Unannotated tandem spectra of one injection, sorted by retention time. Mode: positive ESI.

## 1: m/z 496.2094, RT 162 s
# medium (8 to 33%)
148.0774	148.1132	165.0675	175.0622	201.1045	202.0539	218.0829	219.1147	244.0612	450.2012	451.2023
# strong (over 33%)
176.1065	190.0871	191.1184	422.2090	448.1866	478.1970	496.2119

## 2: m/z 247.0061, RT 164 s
# weak (up to 8%)
126.9274	141.0188	141.0735
# medium (8 to 33%)
90.9035	108.9141	125.0012	140.9964	143.9859	168.9189	168.9935	189.9137	204.9363
# strong (over 33%)
143.0136	153.8944	159.0079	171.9066	186.9297	187.0022

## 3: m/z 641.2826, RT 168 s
# medium (8 to 33%)
119.0503	134.0630	148.0765	165.0563	179.0726	182.0829	204.0649	385.1407	470.2287	498.2234	500.2037	510.1895	528.1978
# strong (over 33%)
116.0718	136.0767	147.0458	613.2902	641.2897

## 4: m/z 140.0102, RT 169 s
# weak (up to 8%)
95.0106	113.0184	124.9998
# medium (8 to 33%)
97.9991	101.9922	106.0137	109.0090	110.0077	110.9316	115.0501	119.0125	125.9716	127.9487
# strong (over 33%)
78.9968	97.0077	99.0038

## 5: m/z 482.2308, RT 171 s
# weak (up to 8%)
162.1288	166.0677	176.1065	193.0620	201.1026	208.1542	233.1295	261.1233	464.2221	482.2299
# medium (8 to 33%)
165.0668	207.1501	219.1143	279.1353	308.1323
# strong (over 33%)
307.1297

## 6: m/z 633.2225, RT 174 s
# weak (up to 8%)
136.9917	237.0453	274.0705
# medium (8 to 33%)
139.0086	155.0023	173.0118	255.0550	257.0725	275.0797	353.0905	435.1333	453.1435
# strong (over 33%)
157.0182	175.0283	191.0238	193.0388	273.0645	355.1070

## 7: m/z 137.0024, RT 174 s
# weak (up to 8%)
86.9676	87.0946	99.9914	105.0118	106.9995	108.0103	117.0045	125.0156
# medium (8 to 33%)
78.9861	97.0022	99.0058
# strong (over 33%)
77.9873	86.0043	86.9920	95.0100	95.9997	104.0144	116.0057

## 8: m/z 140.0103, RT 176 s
# medium (8 to 33%)
78.9582	78.9962	80.0197	80.9917	88.9976	89.9853	99.0003	100.9861	106.9543	114.9846	117.0126	119.0163	125.9756
# strong (over 33%)
97.0072

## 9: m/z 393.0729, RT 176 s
# medium (8 to 33%)
79.0202	81.0145	136.0881	137.0620	152.9882	155.0038	156.9976	157.0187	191.0227	217.0222	234.0134	253.0309
# strong (over 33%)
173.0130	175.0318	193.0395	233.0154	235.0272	251.0285

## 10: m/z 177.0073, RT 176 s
# weak (up to 8%)
76.9969	77.9893	87.9908	107.0002	146.0085
# medium (8 to 33%)
86.0021	86.9924	97.0048	105.0123	116.0062	117.0028	118.0017	125.0112	126.0094	147.0062
# strong (over 33%)
95.0092	96.0071	104.0149

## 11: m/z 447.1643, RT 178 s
# weak (up to 8%)
175.0485	301.0898	329.1374	331.1196	345.1438	363.0879	370.2062	378.1404	387.2013	403.2110
# medium (8 to 33%)
109.1026	313.1019	362.1147	379.1458	384.2207	414.1820	430.2190
# strong (over 33%)
447.1663

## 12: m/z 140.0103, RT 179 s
# medium (8 to 33%)
80.9885	86.9933	87.9059	106.9546	107.9592	109.9769	115.0180	117.0142	119.0162	122.9459	122.9868	125.0028	130.0984	131.0305
# strong (over 33%)
78.9962	97.0090	99.0049	124.9648

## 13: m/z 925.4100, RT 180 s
# medium (8 to 33%)
165.0660	177.1146	217.1352	439.3584	821.3405	830.3686	839.3400	862.3832	863.3934	869.4279	880.3879	889.3970	890.3966	909.4092
# strong (over 33%)
176.1085	907.3994	908.4067	925.4150

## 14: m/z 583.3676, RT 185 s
# medium (8 to 33%)
105.0701	119.0878	131.0870	133.0999	147.1161	159.1189	173.1329	175.1511	187.1508	201.1646	203.1453	205.1601	405.3159	423.3282	451.3203	452.3260	469.3291
# strong (over 33%)
79.0201

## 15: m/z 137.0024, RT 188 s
# weak (up to 8%)
72.9877	74.9733	78.9962	81.0546	87.1158	87.9298	87.9965	90.8830	99.0070	102.9536	105.0135
# medium (8 to 33%)
77.9877	86.0037	116.0077
# strong (over 33%)
86.9935	95.0093	95.9992	104.0159

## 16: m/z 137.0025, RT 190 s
# weak (up to 8%)
78.0406	87.9268	92.0039	96.1183	99.0033	100.9342	108.0116	116.9111	119.9192	125.0112
# medium (8 to 33%)
76.9983	77.9864	86.0036	104.0136	116.0056
# strong (over 33%)
86.9915	95.0095	95.9996

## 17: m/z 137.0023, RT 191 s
# weak (up to 8%)
74.0109	76.9906	78.9914	86.9648	87.9969	99.0021	105.0068	109.9897	116.0070	119.9272	125.0109
# medium (8 to 33%)
77.9864	86.0014	97.0078
# strong (over 33%)
86.9928	95.0097	95.9985	104.0159

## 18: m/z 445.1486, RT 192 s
# weak (up to 8%)
204.1268	226.0877	362.1098	402.1859	428.1922
# medium (8 to 33%)
191.1175	213.0793	228.1048	314.1100	343.1441	350.1492	373.1905	390.2205	400.2066
# strong (over 33%)
313.1036	401.1860	418.2114	445.1458

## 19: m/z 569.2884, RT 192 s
# medium (8 to 33%)
135.1175	145.0952	189.1611	294.1141	298.2188	347.1691	354.2071	397.2246	432.2551
# strong (over 33%)
79.0200	209.0554	252.0852	293.1137	396.2208	413.2451	414.2288	431.2537	491.2765

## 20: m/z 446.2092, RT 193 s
# medium (8 to 33%)
120.0814	147.0801	191.1211	210.0930	213.0836	290.1371	307.1427	350.1476	369.1299	373.1839	374.1949	377.1378	390.1898	390.2214	400.1912	401.1879	418.2131
# strong (over 33%)
446.2090

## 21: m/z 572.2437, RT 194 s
# weak (up to 8%)
160.0778	228.0997	402.2125	477.2238
# medium (8 to 33%)
165.0665	176.1073	188.1068	201.1038	219.1129	230.1186	403.2057	430.2137	446.2091	449.2264	476.2195	495.2376
# strong (over 33%)
448.2245	494.2307

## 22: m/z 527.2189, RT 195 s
# medium (8 to 33%)
95.0852	110.9722	121.1021	149.1335	152.9895	176.9879	201.1634	203.1472	207.0194	213.1652	259.1700	305.0089	401.0445	437.3417
# strong (over 33%)
189.0082	323.0286	383.0349	443.0546

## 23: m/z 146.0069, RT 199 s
# medium (8 to 33%)
80.0114	86.9916	90.9422	91.0463	95.9978	103.9030	104.0134	108.9596	116.9085	120.9235	124.9346	124.9934	125.9619	128.0561	134.9188
# strong (over 33%)
70.9558	95.0088	116.0056

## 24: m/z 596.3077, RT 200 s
# medium (8 to 33%)
119.0864	148.0596	149.0253	176.0696	188.0728	408.2150	423.2390	441.2467	454.2607	468.2375	482.2518	486.2485	501.2708	518.2769
# strong (over 33%)
189.1632	422.2344	440.2471	500.2636

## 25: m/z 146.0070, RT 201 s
# medium (8 to 33%)
70.9593	72.9331	87.9058	88.9514	90.9422	91.0482	98.9631	99.0043	100.9428	113.0168	116.9062	131.9632	138.9348
# strong (over 33%)
86.0021	86.9925	95.0076	104.0146	117.9764

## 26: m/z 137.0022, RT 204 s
# weak (up to 8%)
77.9716	87.9216	87.9960	90.0980	97.0073	99.0079	100.9801	105.0110	118.9460	125.0076
# medium (8 to 33%)
77.9868	102.9528	116.0071
# strong (over 33%)
86.0028	86.9927	95.0094	95.9979	104.0150

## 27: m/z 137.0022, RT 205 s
# weak (up to 8%)
125.0116
# medium (8 to 33%)
76.9982	78.9849	78.9964	79.0184	87.9321	87.9978	91.9328	96.9952	102.9527	105.0038
# strong (over 33%)
77.9869	86.0022	86.9932	95.0106	95.9989	104.0138	116.0073

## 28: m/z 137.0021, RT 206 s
# weak (up to 8%)
73.9809	78.0116	80.0029	87.9282	87.9977	95.9780	98.9894	99.0044	102.9460
# medium (8 to 33%)
76.9984	77.9858	97.0057	116.0053
# strong (over 33%)
86.0027	86.9921	95.0091	96.0000	104.0138

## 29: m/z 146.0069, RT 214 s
# medium (8 to 33%)
79.0198	90.9506	95.9979	96.0114	108.9585	116.9823	117.9100	118.9438	120.9399	134.9205	138.9382
# strong (over 33%)
86.0027	86.9908	95.0100	104.0161	125.0108	131.0499	136.9178

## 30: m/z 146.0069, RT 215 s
# weak (up to 8%)
86.0012	96.9989
# medium (8 to 33%)
72.9389	76.9870	77.0045	77.9867	86.9931	90.9491	103.9981	107.9894	108.9613	116.0088	116.9154	124.9940	134.9216
# strong (over 33%)
95.0100	95.9991	104.0156

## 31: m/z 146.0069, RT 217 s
# medium (8 to 33%)
70.9532	72.9378	77.9868	86.0031	90.9481	96.0029	102.9581	105.9323	108.9646	111.9368	115.0534	116.9625	118.9508	125.0101	134.9212
# strong (over 33%)
86.9907	95.0093	104.0141

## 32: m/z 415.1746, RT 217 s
# weak (up to 8%)
91.0561	107.0852	119.0634	119.9670	120.0980	135.0432	147.0759	151.0757	170.0327	174.0160	179.9641	211.7542	215.9837	221.0814	328.1630	383.1490
# medium (8 to 33%)
119.0853
# strong (over 33%)
415.1727

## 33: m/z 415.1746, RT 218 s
# weak (up to 8%)
107.0865	158.0966	277.9832	354.3198
# medium (8 to 33%)
105.0703	115.0878	117.0720	120.0892	135.0810	147.0838	151.0789	179.1099	237.0754	322.1957	359.2069	383.1422
# strong (over 33%)
119.0855	415.1751

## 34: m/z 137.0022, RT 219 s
# weak (up to 8%)
77.8718	87.9921	95.1150	99.0080	100.9859	105.0111	113.0197	117.0073	125.0098
# medium (8 to 33%)
76.9981	77.9865	85.9998	97.0038	116.0061
# strong (over 33%)
86.9930	95.0082	95.9982	104.0134

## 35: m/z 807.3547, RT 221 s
# weak (up to 8%)
139.0372	151.0744	180.1120	216.0794	315.1316	414.1954	417.1821
# medium (8 to 33%)
179.1086	238.0781	416.1775
# strong (over 33%)
237.0739	415.1747

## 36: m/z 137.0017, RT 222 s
# weak (up to 8%)
74.0322	80.0123	84.0934	86.9653	97.0044	108.0180	116.0089
# medium (8 to 33%)
76.9973	77.9861	87.9994	125.0107
# strong (over 33%)
86.0030	86.9919	95.0086	95.9990	104.0151

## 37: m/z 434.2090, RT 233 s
# weak (up to 8%)
186.0568	198.0539	209.0724	238.0559	241.0950	250.0979	269.0974	304.1082	306.1208	322.1192	336.1369	352.1211	364.1317
# medium (8 to 33%)
351.1185	366.1426	434.2069
# strong (over 33%)
350.1141	365.1385

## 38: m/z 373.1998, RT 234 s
# weak (up to 8%)
71.0476	94.0717	121.0266	135.1180	147.0730	164.0867	167.0578	186.9305	193.0859	203.0533	214.9560	234.9462	273.1404	311.2447
# medium (8 to 33%)
147.1159	222.0821
# strong (over 33%)
221.0797	373.2003

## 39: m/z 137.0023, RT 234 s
# weak (up to 8%)
77.0378	86.9276	87.9296	116.9928	118.0021	125.0112
# medium (8 to 33%)
72.9419	72.9902	77.9871	86.0022	86.9773	88.9901	97.0007	116.0084
# strong (over 33%)
86.9927	95.0089	95.9986	104.0154

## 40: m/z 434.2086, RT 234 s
# weak (up to 8%)
171.1010	239.1148	278.1028	357.2077	365.0130	397.2199
# medium (8 to 33%)
134.1004	149.1322	155.0746	177.0927	186.0527	198.0561	253.0616	351.1093	366.1421
# strong (over 33%)
350.1158	365.1392	434.2121

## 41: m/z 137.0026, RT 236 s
# weak (up to 8%)
87.9973	96.0547
# medium (8 to 33%)
77.9872	78.9904	85.9991	97.0001	99.0075	113.0218	115.0279	116.0041
# strong (over 33%)
86.9919	95.0092	95.9996	104.0138

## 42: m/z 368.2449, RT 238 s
# weak (up to 8%)
81.0333	82.0379	95.0867	120.0971	139.0052	175.0253	308.0937	339.1034
# medium (8 to 33%)
79.0527	91.0527	101.0577	105.0468	107.0875	181.0869	199.0938
# strong (over 33%)
83.0461	93.0711	135.1177

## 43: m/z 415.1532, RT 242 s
# medium (8 to 33%)
91.0540	103.0549	119.0835	135.0785	136.0526	149.0980	155.9489	164.0830	180.1123	189.0052	246.8985	246.9423	253.0720	277.9843	335.0931	415.1571
# strong (over 33%)
151.0768	179.1072

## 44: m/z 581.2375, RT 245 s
# weak (up to 8%)
101.0603	133.0616	135.0805	145.0759	179.1072	185.0990	188.0839	331.1560
# medium (8 to 33%)
121.0639	147.0799	181.0876	221.0788	231.1052	384.1472	581.2380
# strong (over 33%)
83.0478	353.1347	383.1469

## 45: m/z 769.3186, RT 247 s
# weak (up to 8%)
147.0838	216.0422	217.0826	337.1071	365.0912	365.1333	427.2439	547.2036	548.2047	559.1710	576.2320	685.3799
# medium (8 to 33%)
216.0761	560.2327	561.2196	575.2297
# strong (over 33%)
559.2296	769.3236

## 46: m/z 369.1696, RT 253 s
# weak (up to 8%)
91.0550	92.0526	109.0651	119.0607	123.0408	134.0730	147.1235	161.0602	168.9527	222.0782	237.1044	245.1881	324.3344	327.0617
# medium (8 to 33%)
122.0687
# strong (over 33%)
121.0656	149.0965	221.0767

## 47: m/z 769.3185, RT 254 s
# weak (up to 8%)
136.0533	148.0835	175.0349	203.0659	269.1388	322.9214	338.1078	545.1789	547.1811	548.2084	561.2321	562.2330	575.2339
# medium (8 to 33%)
349.1417	559.2316	560.2280
# strong (over 33%)
216.0764	769.3199

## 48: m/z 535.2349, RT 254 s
# medium (8 to 33%)
116.0587	124.0519	133.0653	135.0436	135.0824	147.0774	148.0866	150.0653	165.0573	341.1403	471.8312
# strong (over 33%)
137.0572	161.0623	162.0692	163.0772	192.0793	193.0890	221.1146

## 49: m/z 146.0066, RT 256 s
# medium (8 to 33%)
78.0110	84.9476	86.0044	87.9625	88.9840	89.9007	92.9471	106.9271	110.9587	121.9688	128.9416	132.0551
# strong (over 33%)
70.9401	86.9893	95.0112	96.0014	104.0114

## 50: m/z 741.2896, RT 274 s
# weak (up to 8%)
91.0539	119.0886	132.0574	135.0442	148.0842	367.1506	399.1336	501.1920
# medium (8 to 33%)
398.1290
# strong (over 33%)
147.0809	397.1263	741.2913

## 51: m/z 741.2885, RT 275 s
# weak (up to 8%)
91.0545	119.0869	148.0840	367.1519	399.1347	501.1874
# medium (8 to 33%)
398.1299
# strong (over 33%)
147.0814	397.1259	741.2913

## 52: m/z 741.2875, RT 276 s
# weak (up to 8%)
91.0532	121.0675	135.0470	189.0235	367.1520	397.0677	501.1729
# medium (8 to 33%)
148.0851	398.1273
# strong (over 33%)
147.0815	397.1238	741.2940

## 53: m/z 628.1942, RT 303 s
# medium (8 to 33%)
73.0456	167.0565	226.0419	281.0489	283.0298	286.0098	300.0658	356.0720	359.0287	372.1060	429.0876
# strong (over 33%)
91.0565	223.0634	225.0432	285.0097	299.0623	355.0706	371.1010

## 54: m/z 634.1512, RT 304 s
# weak (up to 8%)
91.0573	207.0107	207.0274	213.0510	220.0807	303.0714	311.3109	346.0058	357.0881	360.0208	374.1010	398.2716	433.0867	444.7977	465.2371	541.3948	624.9997
# strong (over 33%)
634.1537

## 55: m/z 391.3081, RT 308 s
# weak (up to 8%)
75.0207	99.0581	103.0557	114.0422	117.0739	119.9415	135.0827	135.9654	172.9207	198.9678	221.7442	254.8541	295.2752	313.2951	327.9342	332.3136
# medium (8 to 33%)
79.0202
# strong (over 33%)
391.3051

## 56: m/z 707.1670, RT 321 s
# weak (up to 8%)
91.0582	164.0935	169.0531	225.0555	227.0515	236.1485	300.0613	301.0601	302.0711	341.0275	358.0725	359.0759	371.1605	372.1013	373.1039	432.0827	433.0839
# strong (over 33%)
707.1719

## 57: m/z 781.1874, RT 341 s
# weak (up to 8%)
171.1049	223.0608	225.0453	226.0376	260.7444	286.9846	299.0626	300.0608	301.0588	353.2854	355.0696	357.0580	357.0856	358.0711	371.1069	375.0988	436.8832
# strong (over 33%)
781.1892

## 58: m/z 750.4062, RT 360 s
# weak (up to 8%)
331.1471	333.0701	387.2048	487.1856	694.3592	695.3559	712.3858
# medium (8 to 33%)
693.3498	711.3827
# strong (over 33%)
709.3846	710.3868

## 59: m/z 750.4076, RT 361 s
# weak (up to 8%)
147.1175	331.1466	387.2097	471.1497	487.1875	637.2883	694.3607	695.3533	712.3937
# medium (8 to 33%)
693.3528
# strong (over 33%)
709.3840	710.3887	711.3859

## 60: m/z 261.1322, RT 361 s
# weak (up to 8%)
77.9400	102.9134	120.9198	140.9111	154.9450	170.9434	179.1144	194.0146	200.9549	206.1154
# medium (8 to 33%)
116.9704	170.9957	172.9595	189.0955	193.9890	228.8951	233.8996
# strong (over 33%)
261.1333

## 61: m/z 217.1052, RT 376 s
# weak (up to 8%)
90.9742	108.9065	130.9250	153.9302	157.1039
# medium (8 to 33%)
112.9135	148.9335
# strong (over 33%)
217.1057

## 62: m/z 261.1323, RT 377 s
# weak (up to 8%)
91.8703	92.9492	115.0461	134.9343	152.9875	157.1097	166.9697	189.0048	200.9499	219.1239	238.0137	238.8765	256.8972
# medium (8 to 33%)
154.9474	161.0997	170.9966	194.0132
# strong (over 33%)
261.1311

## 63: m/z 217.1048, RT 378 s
# weak (up to 8%)
92.9011	146.9902
# medium (8 to 33%)
80.9481	85.0636	130.9255	135.9258	144.0572
# strong (over 33%)
217.1062

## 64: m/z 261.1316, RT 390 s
# weak (up to 8%)
93.0705	105.9546	107.0857	128.0401	133.9796	145.9938	152.9854	154.9687	156.9641	175.0361	180.9958	189.0003	189.0946	228.8998
# medium (8 to 33%)
152.9511	170.9967	194.0117
# strong (over 33%)
261.1311

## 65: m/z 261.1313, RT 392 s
# weak (up to 8%)
79.0191	91.0556	95.9498	147.0792	166.9608	192.8708	193.0268	194.0156	203.1342	211.9013	219.1495	227.7632	228.8959	246.8980	251.9077
# medium (8 to 33%)
145.0663	170.9944
# strong (over 33%)
261.1329

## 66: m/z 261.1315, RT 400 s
# weak (up to 8%)
79.0189	91.0531	105.0681	110.0918	113.9678	131.0479	136.9632	154.9552	172.9513	179.1101	203.8890	215.8959	222.1914	245.1616
# medium (8 to 33%)
92.9453	170.9952	228.8976
# strong (over 33%)
261.1318

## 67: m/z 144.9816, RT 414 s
# weak (up to 8%)
98.9527	122.9697	129.9721
# medium (8 to 33%)
121.9419	131.9637
# strong (over 33%)
121.9673

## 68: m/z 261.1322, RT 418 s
# weak (up to 8%)
117.0730	131.0494	133.0665	145.0748	152.9863	160.0963	161.1008	164.9618	171.0009	176.0037	184.9408	189.0041	190.9936	194.0142	204.1051	206.1190	244.1424
# strong (over 33%)
261.1315

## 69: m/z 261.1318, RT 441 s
# weak (up to 8%)
115.9629	123.0421	126.9554	135.9963	148.9978	154.9454	166.9614	168.9311	170.9950	206.1208	210.8864	220.8743	228.8938	229.9044	231.8786	233.8979	247.1709
# strong (over 33%)
261.1315

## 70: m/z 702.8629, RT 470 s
# weak (up to 8%)
162.9989	252.9129	287.0333	288.9219	592.6769
# medium (8 to 33%)
90.9750	264.8303	293.8812	294.9393	306.8978	362.9335	430.9242	501.2662	509.7592	666.7784	688.5999
# strong (over 33%)
158.9660	226.9552

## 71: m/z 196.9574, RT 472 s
# medium (8 to 33%)
78.0397	78.9964	79.0135	85.9462	86.9382	91.0548	109.0135	120.9420	120.9580	122.9715	126.9755	134.9247	155.9813	167.9781
# strong (over 33%)
72.9356	134.9565	150.9491	152.9671

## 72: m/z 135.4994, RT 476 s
# medium (8 to 33%)
76.9973	77.9873	78.0120	85.9897	87.9047	89.9643	90.9476	97.0100	99.0055	100.9452	104.0130	108.9584	116.9083	118.9237
# strong (over 33%)
72.9363	86.9925	95.0093	96.0004

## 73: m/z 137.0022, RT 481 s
# weak (up to 8%)
76.9978	78.9886	80.0108	87.9292	87.9915	97.0022	99.0063	106.9991	116.9944	118.0016
# medium (8 to 33%)
77.9867	86.0024	116.0062	125.0114
# strong (over 33%)
86.9918	95.0091	95.9990	104.0144

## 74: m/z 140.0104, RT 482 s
# medium (8 to 33%)
76.9598	76.9973	80.9910	90.9873	101.9931	104.0088	105.9100	108.9703	116.9722	117.0133	119.0147	122.9875	129.9733	136.9291
# strong (over 33%)
78.9965	97.0087	99.0022	124.9659

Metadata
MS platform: Maxis II HD Bruker q-TOF
Study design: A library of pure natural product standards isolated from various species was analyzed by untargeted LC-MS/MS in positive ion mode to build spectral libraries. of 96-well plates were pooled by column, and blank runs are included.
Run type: standard
Title: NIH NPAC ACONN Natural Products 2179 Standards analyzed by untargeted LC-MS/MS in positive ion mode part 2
